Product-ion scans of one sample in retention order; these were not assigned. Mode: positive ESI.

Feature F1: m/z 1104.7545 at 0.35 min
strong (>30%): 288.9185 158.9655 228.9539 494.9113 226.9563
medium (5-30%): 232.8905 442.8914 90.9781 464.7889 356.9050 329.8126 289.8758 289.9226 560.8618 420.8764 350.8790 80.9449 716.8133 966.6953 216.9166 221.1310 220.9294

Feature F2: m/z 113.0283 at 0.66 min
strong (>30%): 69.9820 55.9340 56.9653 72.9869 70.9925
medium (5-30%): 71.9281 67.9354 63.0176 68.9796

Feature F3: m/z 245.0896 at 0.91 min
strong (>30%): 65.0242 91.0332 77.0204
medium (5-30%): 51.0104 66.0285 103.0316 120.0532 95.0247 55.0408 101.0120 139.0267 127.0325 78.0219 115.0292 78.9330
weak (<5%): 131.0429 75.9969 180.0385 130.0336 141.0258 93.0316 67.0379

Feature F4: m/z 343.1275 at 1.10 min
strong (>30%): 85.0266 97.0226 111.9650 95.0832 110.0570
medium (5-30%): 81.9566 157.0399 100.0424 85.0523

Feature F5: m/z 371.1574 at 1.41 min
strong (>30%): 130.0382 69.0576 128.0311 182.0459 105.0478 144.0517 186.0534 55.0445 255.0378 166.0330 180.0384 84.0643
medium (5-30%): 79.0399 115.0331 65.0263 91.0384 138.9859 69.0191 83.0435 254.0004 133.8203 272.0545

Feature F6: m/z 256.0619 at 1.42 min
strong (>30%): 77.0189 53.0250 51.0087 94.0075 54.0208 167.0313 70.9746 86.9656 121.0072 96.9865 79.0223 116.0178 56.9642 83.0174 79.9912 85.9830 138.9715 65.9913 65.0232 66.0249 109.9576 147.9812

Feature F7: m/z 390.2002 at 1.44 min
strong (>30%): 120.0498 103.0280 84.0228
medium (5-30%): 86.0744 77.0173 56.0350 93.0449 104.0306 91.0314 121.0525 94.0462 85.0248
weak (<5%): 87.0760 353.3373 80.0272 95.0219 149.0313 130.0315 284.0015 122.9751 160.0043

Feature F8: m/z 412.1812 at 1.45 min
strong (>30%): 53.0227 115.0222 57.0183 169.0353 198.0211 108.0524 67.0375 144.0388 130.0318 291.0001 140.0105 85.0161 154.0222 118.0296 91.0308 55.0393 72.0617 153.9593 230.7457 125.9179 69.0495 212.9250

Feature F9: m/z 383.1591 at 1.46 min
strong (>30%): 71.0517 68.9705 72.0535 84.0679 82.0451 298.0915 66.9767 119.0636 77.0273 129.0596 107.0574 79.0443 138.0142
medium (5-30%): 70.0557 137.9872 119.0284 124.9869 146.0784 84.0358 200.0362 144.0633 85.0148

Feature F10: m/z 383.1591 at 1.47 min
strong (>30%): 91.0464 71.0538 136.0478 52.9330 176.0183 101.0139
medium (5-30%): 55.0470 179.0791 56.0417 120.9966 124.0533 115.0510 234.0793 105.0608 233.0855 246.0795 67.0458 80.0396 97.0003 268.1013 209.0938 125.0939

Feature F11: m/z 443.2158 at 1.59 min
strong (>30%): 226.0529 193.0261 226.0719 68.0329 238.0241 70.0449 108.0223 180.0947 103.0277 171.0469 221.9713 55.0270 209.0533 168.0309 205.0275 211.0301 91.0297 271.0307 329.0039 229.0225 317.9104
medium (5-30%): 196.0492

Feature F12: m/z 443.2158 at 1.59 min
strong (>30%): 181.0528 132.0611 144.0615 71.0502 168.0538 55.0470 210.0846 133.0602 221.0595 96.0143 143.0530 123.0419 238.9593 130.0463 120.0671 164.0306 118.0238 70.0187 108.0502 79.0410 57.0625 175.0556

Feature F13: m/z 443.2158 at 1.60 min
strong (>30%): 57.0560 60.9969 168.0413 134.0655 144.0501 98.0352 55.0397 161.0298 173.0305 70.0452 91.0301 97.0402 95.9796 172.0622 195.0435 69.0561 226.0539 138.9374 96.0418 147.0558 181.0417 264.0475

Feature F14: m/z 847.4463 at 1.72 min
strong (>30%): 601.3243 734.3571 534.2455 488.2410 672.3520 401.2116 446.2242 648.3245 583.3126 288.1295 602.3228 735.3636 647.3334
medium (5-30%): 617.3133 320.1864 649.3303 241.1074 223.1036 716.3475 629.3229 235.0674 433.2445

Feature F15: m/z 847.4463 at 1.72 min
strong (>30%): 734.3621 534.2443 488.2396 601.3195 489.2414 602.3185 516.2357 407.2621 348.1404 647.3292 401.2039 503.2842 629.3080 504.2722 479.2485 602.3400
medium (5-30%): 320.1532 288.1246 735.3841 308.1903 716.3481 315.1596

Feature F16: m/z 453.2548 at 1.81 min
strong (>30%): 167.0353 181.0509 120.0623 69.0599 207.0605 86.0860 295.0841 169.0534 79.0398 67.0071 72.0340 182.0526 89.0252 70.0550 184.0740 156.0561 272.0904 140.0297 310.1068 240.0490
medium (5-30%): 144.0596 55.0096

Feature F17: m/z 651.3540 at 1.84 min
strong (>30%): 407.2500 86.0944 278.2063 279.1278 195.0683 325.1267 170.0349 453.2442 124.0355 152.0296
medium (5-30%): 141.0678 74.0579 306.1950 206.0742 177.0947 82.0394 221.1290 349.2361 237.1197 508.2824 182.0523 79.0499

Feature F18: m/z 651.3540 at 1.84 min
strong (>30%): 279.1241 86.0943 170.0384 349.2357 152.0302 195.0728 407.2432 211.1245
medium (5-30%): 324.2102 124.0388 265.1115 278.2034 407.2595 191.0287 142.0472 305.2200 325.1407 177.0942 72.0801 351.2368 306.1916 307.1266

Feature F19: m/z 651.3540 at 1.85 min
strong (>30%): 86.0964 152.0297 407.2538 279.1290 239.0925 195.0726 324.2068 136.0713 325.1312 278.2028 306.1978
medium (5-30%): 106.0220 282.0910 280.1308 263.1274 435.2334 121.0283 261.0815 453.2577 170.0425 275.0871 82.0505

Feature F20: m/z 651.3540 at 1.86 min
strong (>30%): 86.0867 407.2015 124.0225 227.0332 170.0194 404.1141 195.0508 239.0702 279.1031 349.2033 97.0252 196.0693 453.2070 180.0031 121.0520 230.0445 408.2284 177.0775 278.1808 435.1883 351.0771 288.0825

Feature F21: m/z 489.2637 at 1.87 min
strong (>30%): 120.0626 55.0482 95.0760 77.0292 67.0455 164.0209 316.0989 225.1149 72.0715 117.0517 78.0270 129.0527 93.0418 144.0715 158.9992 305.0829 93.0563 179.0342 86.0854 208.0527
medium (5-30%): 263.0546 156.0569

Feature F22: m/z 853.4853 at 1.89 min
strong (>30%): 407.2487 508.2973 435.2378 720.4331 509.2960 354.1892 264.1667 563.3342 310.1709 653.3566 335.1977 609.3433 607.3538 408.1667 766.4479 492.2910 537.2891 510.2742
medium (5-30%): 554.2988 608.3597 380.1755 292.1549

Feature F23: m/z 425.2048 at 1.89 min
strong (>30%): 167.0566
medium (5-30%): 270.0910 118.0643 96.0233 83.0522 55.0175 68.9940 107.0040 182.0782 65.0373 168.0608 69.0671 82.0719 136.0140 170.0811 147.0523 92.0437 79.0538 140.0555 181.0737 221.0699 207.0651

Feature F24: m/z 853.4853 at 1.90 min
strong (>30%): 508.2905 407.2467 86.0947 435.2323 308.1892
medium (5-30%): 607.3530 492.2975 279.1292 554.3134 554.2923 264.1642 380.1699 509.2964 354.1964 441.2283 492.2593 310.1709 720.4393 563.3315 510.2662 335.2107 653.3708

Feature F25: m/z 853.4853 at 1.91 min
strong (>30%): 508.2911 554.2974 407.2464 607.3528 307.1216 435.2378 128.0299 278.2034 264.1658 492.2636 380.1747 408.2487 608.3604 720.4389 336.1847 563.3284 721.4461 509.3046 653.3706 510.2699
medium (5-30%): 354.1932 466.2028

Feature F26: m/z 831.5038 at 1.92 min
strong (>30%): 86.0874
medium (5-30%): 256.1997 87.0901 72.0734 102.0421 257.1984
weak (<5%): 173.1089 284.1877 84.0337

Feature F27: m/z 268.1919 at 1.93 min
strong (>30%): 167.0531 118.0533 168.0613 77.0298 91.0435 117.0433
medium (5-30%): 80.0416 166.0467 65.0311 141.0540 128.0454 183.0674 182.0758 169.0687 92.0443 93.0437 106.0542 51.0172 129.0543 119.0588 66.0401 130.0514

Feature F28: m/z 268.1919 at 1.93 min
strong (>30%): 118.0508 168.0599 167.0519 77.0293 91.0438 51.0165
medium (5-30%): 139.0386 65.0306 183.0711 117.0441 106.0544 182.0705 107.0475 128.0419 166.0443 93.0474 129.0529 156.0643 169.0703 181.0535 66.0384 119.0550

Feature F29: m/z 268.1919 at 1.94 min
strong (>30%): 167.0555 118.0513 168.0582 77.0289 91.0426 66.0386 65.0303
medium (5-30%): 117.0422 107.0471 127.0362 166.0453 92.0426 182.0740 169.0626 93.0449 183.0655 181.0687 51.0160 104.0357 119.0564 114.0294 139.0394

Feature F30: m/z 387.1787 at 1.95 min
strong (>30%): 105.0574 79.0451 77.0297
medium (5-30%): 103.0413 91.0431 106.0609 57.0626
weak (<5%): 78.0318 65.0314

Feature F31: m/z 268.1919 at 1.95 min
strong (>30%): 168.0592 167.0524 77.0287 118.0500 91.0431 166.0448 128.0475 66.0385
medium (5-30%): 65.0315 90.0311 119.0530 181.0541 154.0443 117.0419 182.0725 92.0373 51.0147 141.0500 93.0460 183.0707 80.0408 115.0382

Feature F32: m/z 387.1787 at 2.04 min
strong (>30%): 105.0582 77.0300 79.0449
medium (5-30%): 103.0443 106.0631 91.0452 51.0166 78.0322
weak (<5%): 61.0003 80.0497 93.0586

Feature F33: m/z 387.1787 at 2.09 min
strong (>30%): 105.0892 77.0522 79.0689
medium (5-30%): 103.0718 106.0911 80.0726 91.0690
weak (<5%): 78.0597 51.0318

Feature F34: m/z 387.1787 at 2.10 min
strong (>30%): 105.0908 77.0539 79.0696
medium (5-30%): 103.0737 106.0951
weak (<5%): 78.0554

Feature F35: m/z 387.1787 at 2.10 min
strong (>30%): 105.0576 77.0297 79.0450
medium (5-30%): 103.0419 106.0623 91.0424 65.0313

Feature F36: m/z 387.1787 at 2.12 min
strong (>30%): 105.0580 77.0304 79.0453
medium (5-30%): 103.0435 91.0437 80.0477 106.0608

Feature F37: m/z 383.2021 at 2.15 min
strong (>30%): 105.0590
medium (5-30%): 77.0294 65.0332 55.0472 79.0443 195.0537 283.0970 311.1281 298.1473 213.0488
weak (<5%): 353.1544 183.0663 312.1311 219.0701 184.0922

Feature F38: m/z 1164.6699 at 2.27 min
strong (>30%): 1164.6666 1051.5784 1052.5848
medium (5-30%): 718.4177 1033.5641 1147.6327 1146.6403 670.3598 566.2692 1053.5841 605.3463 558.2990 1005.5547 918.5391
weak (<5%): 679.3986 1134.6487 1034.5563 679.3499 865.4499 540.2985 753.4218 718.4552

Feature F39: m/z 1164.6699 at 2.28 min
strong (>30%): 1164.6647 1051.5758
medium (5-30%): 1052.5782 1053.5920 1146.6337 736.4127 1033.5583 1034.5613 605.3466 805.4587 582.2974 1147.6461 918.5376
weak (<5%): 583.3168 1036.5381 752.4006 679.3843 1051.6611 606.3350 1146.6859 584.2587 919.5485

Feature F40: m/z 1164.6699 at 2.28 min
strong (>30%): 1164.6696 1051.5840
medium (5-30%): 1052.5829 1146.6410 1053.5874 752.4121 679.3882
weak (<5%): 1147.6537 653.3790 919.5476 605.3572 1033.5607 582.2974 918.5458 736.3961 439.1963 590.3024 923.4496 965.5267 1033.5958 575.3152 1036.5387

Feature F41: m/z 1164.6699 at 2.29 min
strong (>30%): 1164.6641 1051.5815 1052.5751
medium (5-30%): 923.4500 1053.5822 1146.6387 918.5401 639.3463 554.3116 752.4087 441.2266 669.3574
weak (<5%): 1033.5690 989.5917 403.2108 575.3285 348.1895 851.4960 566.2534 399.1802 241.1153 695.3932

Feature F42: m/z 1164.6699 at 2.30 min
strong (>30%): 1164.6611 1052.5758 1051.5765
medium (5-30%): 575.3342 1147.6641 964.5542 605.3383 621.2935 1047.6085 441.2282 695.3518 582.2982 1053.5872 1037.5425 349.2556 752.4008 1146.6445 86.0950 1104.6230 124.0316 633.3449 1038.5170

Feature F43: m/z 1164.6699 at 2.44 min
strong (>30%): 1164.6641 1051.5790 1052.5797
medium (5-30%): 1053.5814 1146.6321 946.5311 695.3808 1146.6592 168.2037 1033.5861 1147.6541 1148.6541 752.4014
weak (<5%): 263.1292 407.2500 833.4634 582.3054 752.4332 1020.5430 540.2919 94.0607 434.2451

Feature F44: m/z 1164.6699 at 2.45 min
strong (>30%): 1164.6653 1051.5768
medium (5-30%): 1052.5883 589.3391 1021.5719 582.2909 754.4079 947.5352 964.5304 1146.6432 1054.5709 752.3794 923.4380 965.5406 702.4298
weak (<5%): 789.4700 495.2751 488.1232 205.0951 1053.5723 1136.6451 1134.6469

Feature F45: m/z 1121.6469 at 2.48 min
strong (>30%): 1121.6437 1008.5543
medium (5-30%): 561.3124 1009.5480 86.0952 908.4595 990.5376 1103.6190 737.4020 1010.5588 122.0946 465.2602 875.5073 562.3120 330.1513 653.3760 979.5302 623.3282 548.2659 1021.5734 679.3840 746.4384

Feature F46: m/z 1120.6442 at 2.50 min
strong (>30%): 1120.6367 1007.5485 1008.5489
medium (5-30%): 561.3195 679.3735 566.2866 1009.5614 1090.6006 989.5391 623.3230 680.3977 876.4920 875.5060 736.4123 441.2212 874.5068 567.2906 674.3959 761.4163 219.1232 464.2580 830.4132

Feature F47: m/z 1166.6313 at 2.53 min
strong (>30%): 1166.6252 1053.5422 1054.5425
medium (5-30%): 1055.5464 966.4929 920.5040 1036.5254 1148.6064 623.3214 510.2528 1056.5388 584.2619 1035.5192 679.3894 697.3394 653.3865 641.2853
weak (<5%): 460.2157 967.5347 991.5186 1148.6431 590.3375

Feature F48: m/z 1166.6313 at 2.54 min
strong (>30%): 1166.6195 1053.5430 1054.5463
medium (5-30%): 1055.5448 1056.5637 589.3441 1039.4827 920.4869 925.4307 585.2543 1149.6182 754.3683 966.5078 697.3558 584.2662 922.4990 1036.5543 671.3303 566.3133 948.4969 808.4091 1148.6080

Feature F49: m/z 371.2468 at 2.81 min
strong (>30%): 339.1846
medium (5-30%): 340.1891 157.0869 184.1093 341.1854 325.1691 182.0978
weak (<5%): 158.0924 326.1671

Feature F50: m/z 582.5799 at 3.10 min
strong (>30%): 57.0796 70.0770 88.0911 71.0979
medium (5-30%): 85.1154 106.1027 55.0648 81.0820 311.3474 95.1023 83.0978 69.0820 58.0837 67.0666
weak (<5%): 158.1151 68.0593 102.1110 72.1035 71.0584 104.0874

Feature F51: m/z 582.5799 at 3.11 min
strong (>30%): 57.0805 88.0914 70.0780 71.0984
medium (5-30%): 85.1153 55.0645 67.0663 69.0819 106.1048 102.1096 73.0424 58.0792 311.3530 89.0946
weak (<5%): 198.1651 101.1092 83.0983 109.1232 86.1194 199.1728 68.0616 79.0678

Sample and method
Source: Antarctic bacteria
Mass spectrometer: Agilent QTOF
Dataset: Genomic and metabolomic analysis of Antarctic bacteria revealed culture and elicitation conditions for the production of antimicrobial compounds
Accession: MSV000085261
